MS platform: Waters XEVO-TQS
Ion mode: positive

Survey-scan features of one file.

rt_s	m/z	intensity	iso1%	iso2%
32	474.562	8.8e6	-	-
32	516.682	8.0e6	-	-
35	542.542	7.9e6	-	-
35	578.644	7.8e6	-	-
57	473.986	8.4e6	-	-
57	325.921	7.8e6	-	-
85	496.326	2.4e7	-	-
85	628.315	2.3e7	-	-
85	540.494	2.2e7	-	-
85	798.511	2.1e7	-	-
85	798.127	2.1e7	-	-
85	753.898	2.1e7	-	-
85	583.893	2.1e7	-	-
85	753.834	2.0e7	-	-
85	798.191	2.0e7	-	-
85	798.063	2.0e7	-	-
85	798.255	1.9e7	-	-
85	754.538	1.9e7	-	-
85	798.447	1.9e7	-	-
85	754.474	1.9e7	-	-
85	798.319	1.9e7	-	-
85	562.513	1.8e7	-	-
85	666.656	1.8e7	-	-
85	797.999	1.7e7	-	-
85	665.696	1.7e7	-	-
85	687.267	1.5e7	-	-
85	798.383	1.5e7	-	-
85	753.770	1.5e7	-	-
85	578.644	1.5e7	-	-
85	578.708	1.5e7	-	-
85	489.669	1.4e7	-	-
85	798.575	1.4e7	-	-
85	555.152	1.4e7	-	-
85	555.216	1.4e7	-	-
85	510.985	1.4e7	-	-
85	517.834	1.4e7	-	-
85	533.645	1.4e7	-	-
85	798.639	1.3e7	-	-
85	554.832	1.3e7	-	-
85	511.177	1.3e7	-	-
85	511.113	1.3e7	-	-
85	686.947	1.3e7	-	-
85	534.669	1.3e7	-	-
89	117.985	1.4e7	-	-
89	164.850	1.2e7	-	-
89	165.170	1.1e7	-	-
89	118.241	1.1e7	-	-
89	118.305	1.0e7	-	-
89	139.561	1.0e7	-	-
89	165.234	1.0e7	-	-
89	117.921	9.7e6	-	-
89	123.683	9.6e6	-	-
89	123.747	9.1e6	-	-
89	165.298	9.1e6	-	-
89	123.811	9.0e6	-	-
92	118.177	1.5e7	-	-
92	118.049	1.1e7	-	-
92	164.914	9.7e6	-	-
92	117.793	9.6e6	-	-
92	117.857	9.0e6	-	-
92	117.729	7.8e6	-	-
92	164.786	7.8e6	-	-
101	752.682	8.0e6	-	-
104	751.146	4.6e7	-	-
104	751.914	2.6e7	-	-
104	751.850	2.4e7	-	-
104	752.362	1.8e7	-	-
104	752.554	1.0e7	-	-
108	750.954	5.4e7	-	-
108	750.826	5.2e7	-	-
108	751.082	4.8e7	-	-
108	751.274	4.0e7	-	-
108	750.570	3.7e7	-	-
108	750.506	3.5e7	-	-
108	751.338	3.4e7	-	-
108	751.402	3.4e7	-	-
108	751.722	2.7e7	-	-
108	751.594	2.6e7	-	-
108	751.978	2.6e7	-	-
108	750.442	2.5e7	-	-
108	752.042	2.4e7	-	-
108	752.106	2.1e7	-	-
108	750.378	1.9e7	-	-
108	752.298	1.8e7	-	-
108	752.426	1.5e7	-	-
108	753.002	8.3e6	-	-
108	752.618	8.2e6	-	-
111	752.490	1.0e7	-	-
111	752.938	8.8e6	-	-
111	684.130	7.8e6	-	-
114	514.698	1.3e8	-	-
114	514.634	1.3e8	-	-
114	514.569	1.3e8	-	-
114	514.506	1.3e8	-	-
114	514.442	1.3e8	-	-
114	514.377	1.3e8	-	-
114	514.313	1.3e8	-	-
114	514.250	1.3e8	-	-
114	514.185	1.3e8	-	-
114	514.121	1.3e8	-	-
114	514.057	1.3e8	-	-
114	513.993	1.3e8	-	-
114	513.929	1.3e8	-	-
114	486.532	1.3e8	-	-
114	486.468	1.3e8	-	-
114	486.404	1.3e8	-	-
114	486.340	1.3e8	-	-
114	486.276	1.3e8	-	-
114	486.212	1.3e8	-	-
114	486.148	1.3e8	-	-
114	514.762	1.3e8	-	-
114	486.020	1.3e8	-	-
114	514.826	1.3e8	-	-
114	485.956	1.3e8	-	-
114	486.661	1.3e8	-	-
114	513.865	1.3e8	-	-
114	515.210	1.2e8	-	-
114	515.338	1.2e8	-	-
114	515.402	1.2e8	-	-
114	515.466	1.2e8	-	-
114	515.146	1.2e8	-	-
114	514.890	1.2e8	-	-
114	515.274	1.2e8	-	-
114	515.082	1.2e8	-	-
114	485.892	1.1e8	-	-
114	515.018	1.1e8	-	-
114	515.530	1.1e8	-	-
114	486.724	1.1e8	-	-
114	515.594	1.1e8	-	-
114	514.954	1.0e8	-	-
114	515.658	9.7e7	-	-
114	486.789	8.6e7	-	-
114	515.722	7.8e7	-	-
114	486.853	7.8e7	-	-
114	485.828	7.8e7	-	-
114	487.237	7.2e7	-	-
114	487.429	7.0e7	-	-
114	513.801	6.9e7	-	-
114	487.173	6.7e7	-	-
114	486.981	6.3e7	-	-
114	515.786	6.2e7	-	-
114	515.850	4.6e7	-	-
114	487.749	4.0e7	-	-
114	515.914	3.4e7	-	-
114	485.764	3.4e7	-	-
114	516.426	2.8e7	-	-
114	516.362	2.7e7	-	-
114	516.490	2.6e7	-	-
114	487.813	2.5e7	-	-
114	515.978	2.5e7	-	-
114	516.234	2.5e7	-	-
114	516.042	2.4e7	-	-
114	516.298	2.4e7	-	-
114	516.554	2.4e7	-	-
114	516.170	2.4e7	-	-
114	516.106	2.3e7	-	-
114	528.268	2.3e7	-	-
114	516.682	2.2e7	-	-
114	460.287	2.1e7	-	-
114	487.877	2.0e7	-	-
114	528.140	2.0e7	-	-
114	528.204	1.9e7	-	-
114	528.396	1.8e7	-	-
114	528.588	1.7e7	-	-
114	528.076	1.6e7	-	-
114	528.652	1.5e7	-	-
114	540.110	8.1e6	-	-
117	457.855	1.3e8	-	-
117	457.919	1.3e8	-	-
117	457.983	1.3e8	-	-
117	458.111	1.3e8	-	-
117	458.175	1.3e8	-	-
117	458.239	1.3e8	-	-
117	458.303	1.3e8	-	-
117	458.367	1.3e8	-	-
117	458.431	1.3e8	-	-
117	458.495	1.3e8	-	-
117	458.559	1.3e8	-	-
117	458.623	1.3e8	-	-
117	458.687	1.3e8	-	-
117	486.596	1.3e8	-	-
117	458.047	1.3e8	-	-
117	486.084	1.3e8	-	-
117	458.751	1.3e8	-	-
117	458.815	1.3e8	-	-
117	459.391	1.2e8	-	-
117	459.327	1.2e8	-	-
117	459.199	1.2e8	-	-
117	459.263	1.1e8	-	-
117	459.519	1.1e8	-	-
117	459.455	1.1e8	-	-
117	459.007	1.1e8	-	-
117	458.879	1.1e8	-	-
117	459.071	1.1e8	-	-
117	458.943	1.0e8	-	-
117	459.135	1.0e8	-	-
117	457.791	1.0e8	-	-
117	459.583	9.5e7	-	-
117	459.647	8.1e7	-	-
117	487.301	7.3e7	-	-
